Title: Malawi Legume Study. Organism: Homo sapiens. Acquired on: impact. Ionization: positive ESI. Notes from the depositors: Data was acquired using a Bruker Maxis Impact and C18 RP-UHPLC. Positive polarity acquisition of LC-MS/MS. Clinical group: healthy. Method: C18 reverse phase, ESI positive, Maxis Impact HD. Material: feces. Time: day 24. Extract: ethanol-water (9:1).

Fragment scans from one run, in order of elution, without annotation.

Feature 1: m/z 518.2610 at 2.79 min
peak_mz,Relative
89.0436,8
161.0275,10
163.0497,9
193.1841,8
210.8943,11
237.0340,8
288.8554,8
297.9241,8
316.9944,10
346.9475,12
359.9440,9
375.7217,9
415.0680,11
426.6772,8
469.9008,12
488.0715,10
491.1086,8
498.7662,16
500.2395,12
515.3048,8
515.3364,9
518.2651,100

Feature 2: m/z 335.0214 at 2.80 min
peak_mz,Relative
86.0937,4
129.0592,8
149.0569,7
153.0680,4
162.0488,5
175.0074,6
181.0654,4
187.0277,4
200.0804,9
204.0457,4
205.1009,4
211.1161,4
237.0634,6
243.9579,6
250.0978,4
255.0649,100
256.0678,12
292.6876,4
301.1252,4
315.6698,4
333.1187,5
335.0259,61

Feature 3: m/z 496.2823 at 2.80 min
peak_mz,Relative
128.1066,52
147.0461,17
151.8576,11
200.0425,10
206.1201,40
218.1089,10
240.0951,14
241.0998,13
277.1894,24
298.1080,14
301.1166,11
307.0514,11
307.1298,11
329.0252,17
350.2497,16
351.2437,20
407.0852,12
413.8959,10
432.0043,10
450.0041,14
494.2597,15
496.2816,100

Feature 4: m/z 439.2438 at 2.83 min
peak_mz,Relative
112.1123,6
117.9966,5
147.0442,100
148.0482,4
155.1184,4
203.1140,11
204.0387,5
204.1008,42
221.1280,10
225.0259,5
235.0893,5
237.0584,5
243.0289,5
256.9882,5
274.1982,7
275.1755,17
292.2040,60
293.2017,20
300.0388,4
389.8275,6
437.2624,5
439.2416,47

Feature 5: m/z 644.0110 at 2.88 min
peak_mz,Relative
135.0437,8
162.0805,9
167.1209,8
198.0221,8
207.0633,10
212.0722,10
231.1180,9
294.9203,7
328.3458,8
332.8453,8
367.0046,10
369.9924,8
383.1285,9
436.1061,8
437.0228,7
472.9562,8
495.1619,8
512.5215,13
535.5903,8
580.8433,12
614.4919,10
644.0120,100

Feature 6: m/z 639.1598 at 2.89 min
peak_mz,Relative
172.9211,7
175.0405,21
177.0584,4
181.0494,6
207.0209,6
207.0657,100
208.0695,22
222.1113,5
239.0893,4
258.9226,4
277.0652,5
300.1276,4
323.1439,5
369.2009,4
405.9816,4
414.9268,6
435.0601,4
524.2907,4
558.3702,4
576.1370,4
591.2679,4
637.3110,4

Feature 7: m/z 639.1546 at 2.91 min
peak_mz,Relative
130.9649,8
147.0435,9
157.0420,9
175.0392,26
179.0704,8
181.0466,12
202.0513,8
207.0682,100
289.1492,8
291.9347,7
293.1509,7
328.1657,10
409.9236,6
414.9633,6
426.2642,7
430.4433,8
487.9971,7
490.8072,8
491.8642,6
499.0083,6
558.9208,8
622.2823,10

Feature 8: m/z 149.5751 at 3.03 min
peak_mz,Relative
80.9950,26
104.0067,71
122.0185,100
126.9742,36
132.0075,86
132.0799,30
137.9937,32
140.9555,35
145.0780,38

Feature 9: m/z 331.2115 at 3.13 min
peak_mz,Relative
99.0435,4
116.0710,3
133.0397,3
142.9791,3
148.9978,3
149.0307,4
149.0600,40
151.0388,3
152.1538,4
177.0138,3
197.0867,3
207.0925,3
227.0384,3
232.0144,4
239.9446,4
242.1040,4
246.0752,6
267.0709,5
315.1159,3
321.9123,3
329.1854,8
331.2091,100

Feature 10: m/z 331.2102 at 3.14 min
peak_mz,Relative
84.9610,3
106.0372,2
149.0589,34
151.0381,2
158.0019,2
188.0778,2
205.0962,2
220.0482,2
259.1037,3
260.0840,2
263.0975,3
270.2620,2
270.9382,2
281.0661,3
282.1061,3
287.1763,2
302.1226,2
307.1067,2
310.2013,2
313.1251,2
329.1868,14
331.2104,100

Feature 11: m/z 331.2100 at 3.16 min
peak_mz,Relative
98.9756,1
103.8859,1
105.0691,1
141.0903,1
149.0596,13
150.0597,2
151.0391,3
191.8417,2
209.1377,3
228.9976,1
258.2055,2
259.1367,1
262.1006,2
263.0728,1
270.1944,1
271.0599,2
271.9280,2
281.0352,1
289.0481,1
308.9879,2
329.1945,5
331.2087,100

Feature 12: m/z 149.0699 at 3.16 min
peak_mz,Relative
90.9748,61
91.0559,61
98.9992,100
107.9535,77
121.0307,77
128.0195,71
132.0015,58

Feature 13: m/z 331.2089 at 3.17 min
peak_mz,Relative
105.0364,2
145.0297,2
145.0806,2
149.0347,1
149.0598,19
150.0655,1
162.0653,2
177.0130,2
197.0076,1
229.1242,1
245.0822,2
255.0117,3
255.0301,2
263.9714,1
271.0559,1
286.0586,2
287.0379,2
301.0220,2
315.1035,1
323.2509,1
329.1939,8
331.2100,100

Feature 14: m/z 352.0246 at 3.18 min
peak_mz,Relative
104.0442,9
139.0820,9
140.9616,8
153.0217,7
161.9691,9
167.1157,13
168.0580,7
177.0531,7
185.0203,10
197.0621,8
199.1122,7
214.1117,12
217.0765,9
243.0653,7
254.0482,7
257.2430,8
270.0235,10
271.0065,12
271.0597,100
272.0732,14
334.1222,7
337.2139,9

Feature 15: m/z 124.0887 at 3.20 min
peak_mz,Relative
81.0683,6
84.0433,6
119.0115,12
124.0861,100

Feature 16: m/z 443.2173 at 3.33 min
peak_mz,Relative
117.0335,24
123.0414,9
145.0278,18
147.0505,9
149.0637,11
154.0563,9
173.0239,8
177.0562,100
178.0509,9
197.1088,8
210.9191,8
250.1504,29
267.1697,42
268.1736,16
271.0122,10
299.9278,9
355.1072,10
355.8785,8
384.0597,10
426.7491,9
441.1797,9
443.2222,57

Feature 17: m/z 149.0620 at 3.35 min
peak_mz,Relative
105.0360,22
122.0179,8
130.0884,4
131.9945,4
134.0603,8
149.0597,100

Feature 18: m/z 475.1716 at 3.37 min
peak_mz,Relative
117.9942,5
141.0180,10
156.0632,6
171.0198,5
223.0911,5
224.0981,6
225.1075,5
240.0791,5
264.1177,5
277.1158,5
291.1178,6
299.1378,100
342.0866,6
394.0434,6
396.0800,5
397.1241,7
398.9415,6
402.9804,6
411.0574,5
431.2638,5
456.2525,5
466.2333,7

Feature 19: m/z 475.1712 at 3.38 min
peak_mz,Relative
115.0423,6
117.9609,7
120.0630,7
122.0610,9
177.0144,7
183.0924,6
198.0924,7
211.1238,8
239.1173,9
256.1205,10
262.9758,9
272.1610,8
285.0255,8
286.1164,8
299.1417,100
300.1376,32
333.1827,7
415.0984,12
436.9883,8
473.1312,7
473.1923,10
475.1711,69

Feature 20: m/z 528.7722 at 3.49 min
peak_mz,Relative
107.0655,6
163.0598,6
197.0464,6
235.1099,6
250.9956,7
255.2050,6
259.0584,7
308.2267,6
325.1133,8
328.3774,6
344.1206,6
353.1625,6
360.9668,6
383.0157,6
385.9325,6
410.2726,6
411.2746,10
422.4555,6
440.9732,6
456.9745,8
470.2360,6
528.7729,100

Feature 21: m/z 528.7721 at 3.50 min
peak_mz,Relative
76.0404,7
163.0588,11
173.9383,5
178.0618,6
180.7830,7
190.1207,7
213.1753,7
227.0731,6
230.1105,7
253.8914,5
261.1432,5
316.8577,5
325.1129,5
335.2404,6
376.1687,10
412.2861,5
416.2225,5
416.3430,7
469.8360,5
478.2637,6
518.1930,6
528.7733,100

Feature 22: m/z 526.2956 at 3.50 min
peak_mz,Relative
97.0092,39
97.0261,35
105.0484,38
132.0251,34
139.0432,35
163.0569,56
175.0364,38
199.1526,38
223.1511,34
232.0278,33
234.1415,34
261.9862,33
295.1118,40
325.1252,82
338.1100,40
363.0038,34
385.1797,34
411.2813,33
416.3610,100
426.1444,33
452.9428,34
520.2985,40

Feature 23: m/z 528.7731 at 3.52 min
peak_mz,Relative
85.0103,9
97.0212,8
114.0958,8
137.0558,11
140.0563,9
193.0850,10
230.1064,8
240.9707,8
260.0858,10
293.0379,8
298.8896,8
361.0205,9
363.0374,10
390.9389,9
411.2708,10
417.3556,11
434.2896,10
457.7128,9
466.0840,10
519.7767,21
526.5730,9
528.7715,100

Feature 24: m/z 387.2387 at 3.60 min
peak_mz,Relative
134.9995,9
147.0436,12
152.0822,12
159.1123,11
177.0286,9
211.1455,14
237.1680,11
241.1053,9
243.0478,12
245.1071,9
251.1313,9
275.0524,10
284.1533,12
308.9893,9
316.1795,12
318.1129,14
353.2609,10
366.0121,9
371.2556,47
385.2310,11
385.2943,10
387.2396,100

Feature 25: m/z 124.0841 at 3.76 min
peak_mz,Relative
113.9614,7
124.0868,100

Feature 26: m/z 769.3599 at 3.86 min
peak_mz,Relative
131.0903,7
149.0276,8
252.0423,7
253.0509,8
253.1289,9
343.1719,9
357.2667,13
361.0766,14
422.9690,7
431.2769,37
432.2786,7
443.1732,7
539.2219,7
593.3361,39
594.3311,21
633.8139,8
643.2360,7
686.4061,7
710.9717,7
721.0984,8
766.8414,8
769.3528,100

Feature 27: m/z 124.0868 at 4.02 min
peak_mz,Relative
74.9254,7
124.0884,100

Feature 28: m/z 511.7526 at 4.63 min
peak_mz,Relative
123.1175,4
177.0086,4
203.0250,4
203.1779,4
207.0398,4
219.0187,5
237.0261,6
279.0392,8
280.0648,7
293.0172,5
335.0282,8
425.1043,4
481.0851,18
482.0889,5
491.2448,12
491.7364,5
500.2455,100
500.7494,53
501.2511,23
501.7565,5
502.2474,4
511.7520,7

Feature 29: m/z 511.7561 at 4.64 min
peak_mz,Relative
121.0996,8
133.1044,8
151.1131,5
203.0279,8
203.1788,6
219.0164,7
237.0304,6
261.0319,8
279.0400,12
280.0406,5
311.0247,5
335.0265,5
425.0938,11
481.0863,21
491.2529,8
491.7475,7
499.1048,4
500.2489,100
500.7522,75
501.2538,14
501.7559,12
511.7488,9

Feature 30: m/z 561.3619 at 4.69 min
peak_mz,Relative
80.9476,9
81.0699,11
95.0875,9
135.1166,10
140.0799,9
146.0549,9
173.0982,10
174.1379,9
200.1543,9
237.1117,10
250.8841,11
255.0221,9
283.0144,12
288.9266,9
310.1354,9
367.3329,24
437.0869,9
455.6553,10
497.5116,10
500.2406,16
503.1628,9
561.3608,100
